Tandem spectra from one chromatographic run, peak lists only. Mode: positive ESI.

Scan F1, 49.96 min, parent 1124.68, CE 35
mz,intensity
864.55,3
994.65,3
995.60,8
1038.61,3
1062.53,2
1065.76,37
1066.63,100
1096.71,4
1105.76,8
1106.65,26

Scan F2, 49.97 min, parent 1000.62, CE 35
mz,intensity
349.19,9
356.37,5
609.41,90
626.72,11
627.33,100
641.27,38
659.47,20
660.36,5
687.49,8
743.41,19
820.42,5
830.35,9
837.45,10
839.14,6
901.58,6
941.94,12
968.25,5
981.35,6

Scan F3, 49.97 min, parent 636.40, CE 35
mz,intensity
287.14,22
288.17,11
315.16,100
316.30,51
343.19,49
344.15,29
371.21,73
372.19,37

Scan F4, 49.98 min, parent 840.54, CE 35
mz,intensity
514.42,8
532.56,3
533.37,4
548.42,2
609.28,6
808.45,100
822.38,2

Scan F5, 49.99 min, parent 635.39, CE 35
mz,intensity
287.14,20
315.16,100
343.13,50
371.15,71

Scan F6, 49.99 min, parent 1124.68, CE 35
mz,intensity
864.54,3
995.59,7
1038.60,4
1062.79,2
1065.59,16
1066.60,100
1096.70,4
1105.68,4
1106.55,24

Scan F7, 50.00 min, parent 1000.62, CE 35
mz,intensity
381.44,8
443.37,7
609.30,100
627.28,90
641.41,20
659.34,20
673.37,7
675.51,8
716.40,7
721.39,9
743.31,14
744.40,10
799.59,9
803.33,7
853.56,7
926.59,8
953.79,8
981.58,9

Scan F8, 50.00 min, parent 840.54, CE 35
mz,intensity
514.20,8
547.22,3
548.28,7
565.93,3
625.17,3
696.01,3
808.37,100
821.64,3
822.45,2

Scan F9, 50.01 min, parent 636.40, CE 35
mz,intensity
287.15,25
288.19,15
315.19,100
316.29,64
343.18,55
344.26,37
371.21,70
372.25,74
486.52,3

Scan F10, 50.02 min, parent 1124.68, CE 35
mz,intensity
949.66,2
994.50,2
995.60,8
1038.62,4
1065.57,30
1066.56,100
1096.61,4
1105.59,6
1106.61,27

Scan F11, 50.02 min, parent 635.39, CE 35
mz,intensity
287.22,24
315.16,100
343.16,51
371.27,80

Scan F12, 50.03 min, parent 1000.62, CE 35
mz,intensity
363.10,5
381.00,9
405.36,5
581.34,7
609.37,100
627.35,88
641.28,17
659.54,15
660.54,8
722.29,6
729.98,7
743.38,19
837.70,6
900.96,6
902.29,6
915.18,8
924.50,5
942.48,7

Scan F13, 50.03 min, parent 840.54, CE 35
mz,intensity
335.41,2
514.27,5
532.29,4
547.50,3
548.38,5
566.22,3
586.08,3
625.36,3
657.22,2
808.39,100
809.02,2
822.49,5

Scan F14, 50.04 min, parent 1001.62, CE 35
mz,intensity
609.50,100
610.41,71
619.33,25
627.12,84
628.16,82
641.17,39
642.38,24
659.10,53
660.68,43
709.38,67
744.08,41
744.96,40
745.60,25
915.42,96
941.53,26
943.41,40
983.69,34
1001.95,24

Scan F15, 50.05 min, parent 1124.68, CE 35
mz,intensity
864.46,3
994.78,2
995.61,7
1038.65,4
1062.63,2
1065.74,18
1066.61,100
1096.69,4
1105.81,3
1106.63,25

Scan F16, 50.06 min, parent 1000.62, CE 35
mz,intensity
517.37,10
609.43,100
627.28,97
641.42,42
658.10,14
659.36,52
660.49,18
673.33,10
675.66,11
703.32,10
743.36,19
800.49,11
828.16,12
864.31,13
901.44,10
941.64,17
942.57,10
977.33,18

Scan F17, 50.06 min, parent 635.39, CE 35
mz,intensity
287.21,19
315.16,100
343.26,54
371.25,84
372.14,2

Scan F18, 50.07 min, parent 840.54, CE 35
mz,intensity
489.22,3
498.16,3
514.29,6
526.54,3
533.11,5
547.33,3
548.23,4
549.19,4
586.23,6
591.68,3
625.50,3
657.42,4
660.51,4
694.66,3
808.47,100

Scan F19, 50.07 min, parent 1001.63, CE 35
mz,intensity
609.44,100
610.32,31
627.26,95
628.15,30
641.20,33
658.79,21
659.51,56
660.35,29
709.45,36
716.74,34
723.37,27
744.81,31
745.50,31
805.67,19
839.33,31
941.66,30
955.44,30
983.74,35

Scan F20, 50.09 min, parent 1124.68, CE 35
mz,intensity
864.52,2
994.50,3
995.56,7
1038.58,3
1065.58,34
1066.57,100
1096.72,3
1105.64,7
1106.64,25

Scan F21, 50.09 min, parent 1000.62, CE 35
mz,intensity
381.34,13
535.37,7
609.49,82
617.53,9
627.12,100
641.19,48
658.64,11
659.33,26
660.45,14
743.40,21
744.34,9
771.37,15
786.51,9
845.80,13
914.53,8
940.72,10
941.72,13
942.78,6

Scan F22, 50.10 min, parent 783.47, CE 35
mz,intensity
315.25,3
491.26,100
492.30,3
533.25,49
534.15,2

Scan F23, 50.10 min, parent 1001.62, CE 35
mz,intensity
381.23,19
535.57,12
583.29,10
609.45,100
610.47,13
627.25,90
628.43,20
641.35,42
659.19,70
660.31,13
709.45,13
742.51,9
745.33,22
757.56,9
822.02,8
839.53,8
915.35,13
971.83,13

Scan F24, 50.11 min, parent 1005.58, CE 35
mz,intensity
405.20,3
519.34,6
565.31,10
681.28,60
727.27,100
728.24,3
843.45,16
921.53,3

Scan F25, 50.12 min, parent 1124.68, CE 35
mz,intensity
864.52,3
994.60,4
995.60,7
1038.59,4
1065.77,39
1066.64,100
1096.66,4
1105.78,9
1106.64,27

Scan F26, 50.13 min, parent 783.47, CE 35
mz,intensity
315.25,3
491.20,100
492.15,2
533.24,47
534.19,2
621.38,3

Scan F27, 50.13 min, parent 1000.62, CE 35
mz,intensity
335.25,10
349.15,13
357.33,9
405.26,12
609.50,100
627.20,90
641.32,30
643.18,8
658.37,11
659.46,51
660.52,23
722.61,10
743.43,35
803.85,9
915.59,9
918.84,11
957.64,9
981.56,10

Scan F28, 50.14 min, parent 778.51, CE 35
mz,intensity
283.10,7
467.17,12
468.19,8
482.75,6
495.57,10
521.11,7
523.31,7
595.19,18
595.79,14
637.40,8
659.79,14
666.35,15
704.57,9
719.26,100
721.59,8
732.54,8
750.51,7
760.56,18

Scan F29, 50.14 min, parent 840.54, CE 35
mz,intensity
489.51,2
514.16,5
532.93,4
547.27,7
548.31,9
549.38,2
566.27,3
575.55,3
607.54,2
625.30,6
808.30,100
822.33,4

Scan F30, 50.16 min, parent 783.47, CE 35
mz,intensity
315.21,3
491.25,100
492.30,3
533.23,46
621.22,2

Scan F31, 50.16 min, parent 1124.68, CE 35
mz,intensity
864.44,2
994.72,4
995.62,6
1038.67,4
1065.57,34
1066.58,100
1096.69,4
1105.74,9
1106.69,25

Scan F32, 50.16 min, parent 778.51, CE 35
mz,intensity
286.92,6
463.16,6
499.32,8
521.37,10
595.40,32
601.30,7
637.53,8
648.15,6
658.01,9
659.46,18
662.52,7
666.27,19
697.20,8
719.16,100
742.37,14
744.06,12
759.68,8
760.49,6

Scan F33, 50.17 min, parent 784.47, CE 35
mz,intensity
491.22,100
492.22,35
533.23,40
534.24,17
621.46,2

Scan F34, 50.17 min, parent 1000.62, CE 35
mz,intensity
370.78,19
609.33,76
625.60,11
627.24,63
641.40,50
654.16,14
659.27,100
660.39,28
743.52,33
757.22,16
783.38,27
837.39,12
841.21,19
889.33,12
942.41,16
954.30,26
967.83,12
982.58,15

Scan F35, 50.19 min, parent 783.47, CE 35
mz,intensity
315.24,4
491.25,100
492.33,3
533.22,45
534.29,2
621.40,2

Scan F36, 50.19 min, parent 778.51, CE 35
mz,intensity
283.29,10
353.26,10
485.39,9
495.37,14
496.16,8
500.16,8
520.95,13
522.36,9
523.18,16
524.16,16
595.46,53
659.53,22
666.33,15
680.23,12
718.36,14
719.44,100
728.43,10
760.24,39

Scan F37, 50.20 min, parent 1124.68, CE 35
mz,intensity
994.84,3
995.69,7
1038.63,4
1065.75,17
1066.60,100
1096.68,4
1105.96,4
1106.64,24

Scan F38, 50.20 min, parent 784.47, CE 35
mz,intensity
315.22,3
491.22,100
492.30,24
533.25,41
534.23,12
621.38,2

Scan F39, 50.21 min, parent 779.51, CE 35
mz,intensity
493.57,17
497.56,16
501.40,24
503.99,11
524.27,12
525.51,17
596.46,18
633.20,20
659.41,11
663.31,25
666.84,15
680.35,16
719.30,47
720.37,100
721.70,10
725.56,13
760.76,17
761.42,38

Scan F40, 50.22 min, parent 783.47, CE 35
mz,intensity
315.27,2
491.26,100
492.22,3
533.20,43
621.29,2

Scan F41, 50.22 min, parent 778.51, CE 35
mz,intensity
359.34,7
387.15,8
495.27,18
499.22,9
500.16,7
520.84,12
521.91,12
523.27,21
551.40,7
573.61,12
580.13,8
592.16,7
595.57,29
665.65,20
666.52,9
712.44,8
719.25,100
759.45,20

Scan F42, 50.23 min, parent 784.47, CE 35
mz,intensity
315.27,3
491.21,100
492.23,45
533.27,39
534.24,22
621.37,2

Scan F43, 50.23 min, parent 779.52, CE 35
mz,intensity
221.62,9
283.22,10
371.02,12
380.25,18
411.42,16
496.36,12
497.22,25
525.49,15
528.38,9
596.68,29
621.46,16
659.33,28
663.49,8
667.36,8
681.33,16
719.12,41
720.25,100
761.59,16

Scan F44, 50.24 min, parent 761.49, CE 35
mz,intensity
275.18,15
293.20,31
349.45,45
477.32,24
480.29,23
548.38,27
551.74,15
565.41,28
581.22,83
599.24,68
605.23,17
631.36,17
663.26,100
673.60,15
718.15,18
725.87,32
742.80,24
743.48,48

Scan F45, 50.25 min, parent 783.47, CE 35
mz,intensity
315.24,3
491.24,100
492.22,3
533.19,39
534.23,3

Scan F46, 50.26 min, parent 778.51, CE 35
mz,intensity
283.17,6
493.54,6
495.36,5
500.15,7
510.43,8
523.30,24
539.34,7
595.45,27
659.72,8
666.25,21
680.24,8
691.18,6
707.62,8
719.30,100
732.62,10
742.58,6
746.22,11
760.36,24

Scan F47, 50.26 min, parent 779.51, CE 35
mz,intensity
232.78,12
347.31,15
469.32,12
475.18,11
497.40,17
525.26,20
540.59,14
583.94,14
595.14,16
596.58,14
611.68,27
649.27,13
659.59,32
670.08,11
719.25,42
720.21,100
743.54,30
761.49,40

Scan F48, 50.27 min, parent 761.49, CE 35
mz,intensity
293.25,17
349.36,27
433.27,8
437.07,13
469.13,15
478.26,11
508.71,12
509.52,10
561.29,7
581.26,100
588.07,12
599.30,60
663.29,45
675.24,15
687.50,8
729.43,18
743.27,20
744.22,14

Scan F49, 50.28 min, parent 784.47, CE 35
mz,intensity
315.18,3
491.25,100
492.26,42
533.21,39
534.24,20
621.38,2

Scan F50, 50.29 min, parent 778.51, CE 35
mz,intensity
388.15,15
447.38,14
476.45,7
486.24,24
496.34,41
522.33,20
524.31,19
565.00,14
595.48,54
606.59,26
618.01,19
659.58,14
678.23,13
680.52,21
719.43,100
725.36,11
760.63,86
761.26,7

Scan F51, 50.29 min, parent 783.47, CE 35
mz,intensity
315.28,2
491.17,100
492.32,3
533.28,44

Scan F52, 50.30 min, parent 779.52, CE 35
mz,intensity
355.39,12
431.46,18
477.05,19
482.40,30
497.45,23
522.30,14
547.24,13
570.42,25
625.51,28
650.84,17
659.68,100
660.54,36
681.36,17
719.35,53
720.41,13
747.60,24
761.39,50
762.19,19

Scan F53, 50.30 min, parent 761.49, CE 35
mz,intensity
233.29,12
253.03,16
293.24,40
349.24,42
367.20,17
435.27,18
479.15,14
511.30,13
517.25,13
522.59,13
565.19,20
581.32,100
599.32,51
633.34,11
663.33,45
699.96,16
720.18,14
743.26,34

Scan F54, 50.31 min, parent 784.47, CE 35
mz,intensity
315.22,2
491.26,100
492.26,36
533.24,40
534.29,18
621.40,2

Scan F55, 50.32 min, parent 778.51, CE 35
mz,intensity
409.37,14
473.24,20
480.02,15
482.44,12
484.18,70
496.99,40
508.24,10
514.63,24
521.74,26
595.32,17
606.34,9
619.37,25
645.18,32
648.72,8
659.53,66
666.41,60
719.05,15
760.18,100

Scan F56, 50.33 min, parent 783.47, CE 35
mz,intensity
315.26,3
491.23,100
492.32,2
533.21,48
534.17,3
621.32,3

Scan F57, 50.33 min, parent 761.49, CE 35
mz,intensity
275.40,49
293.37,27
331.20,21
348.60,38
349.37,42
367.50,32
478.33,20
479.34,22
529.08,31
548.18,17
565.26,18
579.39,28
581.40,100
599.28,91
631.17,20
649.00,29
663.38,53
731.69,26

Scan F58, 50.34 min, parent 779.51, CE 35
mz,intensity
315.13,80
349.67,32
415.07,100
429.95,25
471.16,64
488.56,35
497.24,31
500.52,22
582.35,40
616.56,14
645.50,21
654.46,38
659.49,32
660.35,53
667.48,69
673.45,40
704.44,34
720.39,39

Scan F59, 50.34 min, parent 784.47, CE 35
mz,intensity
315.23,2
491.22,100
492.22,46
533.26,40
534.24,21

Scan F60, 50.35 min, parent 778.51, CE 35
mz,intensity
381.19,10
394.46,8
450.31,21
463.39,19
471.26,18
485.41,8
521.33,68
522.59,13
595.38,27
611.55,7
648.22,15
659.54,100
666.19,21
719.31,10
741.49,7
760.15,16

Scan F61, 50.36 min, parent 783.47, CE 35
mz,intensity
315.27,2
491.24,100
492.36,2
533.19,47

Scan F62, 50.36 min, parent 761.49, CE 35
mz,intensity
275.38,17
293.30,16
328.94,4
348.79,8
349.40,24
399.35,8
405.01,4
437.15,5
451.19,5
478.55,5
491.47,5
493.47,9
507.25,4
565.49,6
581.35,100
599.37,41
671.49,7
743.47,16

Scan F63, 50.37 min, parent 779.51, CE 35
mz,intensity
380.07,11
407.48,41
487.29,10
498.08,24
506.30,20
594.37,13
595.71,7
659.78,100
660.50,11
670.76,9
691.21,19
692.29,13
695.23,18
697.47,5
719.36,67
722.71,37
760.30,9
779.50,26

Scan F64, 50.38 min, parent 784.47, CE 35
mz,intensity
315.25,3
491.23,100
492.23,37
533.23,40
534.18,17

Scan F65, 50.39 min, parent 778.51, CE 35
mz,intensity
453.90,35
475.08,27
482.70,18
508.19,40
595.43,44
703.60,15
718.73,17
719.82,26
721.68,18
734.43,22
736.92,41
760.56,100

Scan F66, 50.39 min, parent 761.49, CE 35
mz,intensity
275.21,29
293.30,20
349.25,7
367.24,16
477.20,8
479.48,8
505.95,8
507.37,10
508.84,12
537.19,6
541.17,8
581.30,81
598.25,6
599.39,100
649.41,10
663.02,17
703.53,8
743.50,12

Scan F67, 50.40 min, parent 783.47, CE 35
mz,intensity
491.27,100
492.27,3
533.22,46
621.38,3

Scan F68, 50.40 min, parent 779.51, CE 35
mz,intensity
361.23,18
473.15,10
479.36,18
494.94,31
497.34,100
523.13,29
659.50,61
660.69,7
667.36,52
682.31,7
722.52,38
761.48,30

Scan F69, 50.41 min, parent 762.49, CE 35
mz,intensity
275.36,17
293.25,21
349.17,44
350.21,23
368.10,13
406.29,17
468.38,9
502.35,10
537.63,18
581.74,83
582.41,100
585.12,15
599.38,23
600.26,92
609.83,11
688.78,35
706.41,22
743.82,17

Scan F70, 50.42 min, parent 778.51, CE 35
mz,intensity
393.31,65
421.11,30
437.30,19
479.44,100
497.09,26
523.20,17
523.99,39
579.45,35
597.28,48
601.24,26
608.42,39
659.57,93
702.63,80
719.55,22
760.27,48

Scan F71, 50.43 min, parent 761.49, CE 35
mz,intensity
215.14,13
293.21,38
349.31,40
381.26,13
478.16,19
479.41,30
503.86,13
508.70,28
511.28,16
532.31,16
536.86,28
580.86,28
581.47,100
599.09,74
605.49,16
684.78,16
729.02,13
743.47,59

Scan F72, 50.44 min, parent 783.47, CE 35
mz,intensity
315.23,2
491.26,100
492.33,4
533.22,46
534.06,3
621.26,3

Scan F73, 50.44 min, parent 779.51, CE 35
mz,intensity
477.63,26
594.00,54
639.40,6
659.38,100
660.59,15
720.31,42
760.88,10

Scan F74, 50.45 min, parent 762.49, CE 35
mz,intensity
276.14,10
293.29,48
294.26,30
307.30,12
349.15,13
350.14,30
367.26,11
416.56,8
502.56,10
581.19,19
582.09,100
597.77,9
599.27,11
600.36,73
627.47,8
664.59,22
726.52,8
744.23,69

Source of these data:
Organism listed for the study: Arabidopsis thaliana
Mass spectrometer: LTQ-FT (Thermo Fisher Scientific)
This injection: genotype: wild-type; tissue: leaf; isolate: KDRI2022_SE20_AT0001; organism: Arabidopsis thaliana
Study: Arabidopsis thaliana leaf metabolite analysis for a software test
Accession: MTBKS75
